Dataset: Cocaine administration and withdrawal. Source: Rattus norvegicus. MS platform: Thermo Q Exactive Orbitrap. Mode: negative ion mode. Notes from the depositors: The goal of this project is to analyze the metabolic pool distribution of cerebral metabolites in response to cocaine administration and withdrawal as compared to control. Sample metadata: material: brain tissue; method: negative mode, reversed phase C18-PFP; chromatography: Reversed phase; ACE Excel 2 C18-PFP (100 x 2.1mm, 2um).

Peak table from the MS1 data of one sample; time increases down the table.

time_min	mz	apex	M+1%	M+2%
5.55	340.9	7.2e4	-	-
5.56	500.3	1.7e6	28	4
5.56	613.4	6.1e5	-	-
5.56	363.4	1.2e5	-	-
5.56	394.4	1.1e5	34	-
5.56	759.5	9.0e4	36	-
5.57	318.5	5.0e7	23	2
5.57	317.7	1.7e7	-	-
5.57	637.5	7.9e6	32	6
5.57	636.5	4.8e6	-	-
5.57	316.7	1.9e6	-	-
5.57	614.3	9.1e5	-	-
5.57	635.2	8.6e5	-	-
5.57	601.4	8.3e5	-	-
5.57	364.3	3.2e5	-	-
5.57	600.3	2.8e5	-	-
5.57	977.0	1.6e5	61	-
5.57	315.6	1.5e5	-	-
5.57	651.3	1.2e5	57	-
5.57	578.3	1.2e5	-	-
5.57	999.4	9.4e4	-	-
5.57	574.3	7.0e4	-	-
5.57	612.2	6.8e4	-	-
5.57	602.1	6.7e6	23	5
5.57	333.4	5.1e5	32	9
5.58	953.1	4.5e5	41	-
5.58	897.5	2.4e5	46	-
5.58	975.5	9.0e4	-	-
5.59	476.3	3.7e6	22	5
5.59	329.0	6.1e5	16	-
5.59	629.0	2.3e5	26	-
5.59	872.7	1.1e5	-	-
5.59	911.7	1.1e5	84	-
5.59	924.9	9.1e4	-	-
5.59	283.3	1.1e8	20	2
5.59	566.9	3.5e7	33	6
5.59	566.0	5.1e6	-	-
5.59	615.2	4.8e5	-	-
5.59	329.6	2.1e5	-	-
5.59	590.5	1.3e5	-	-
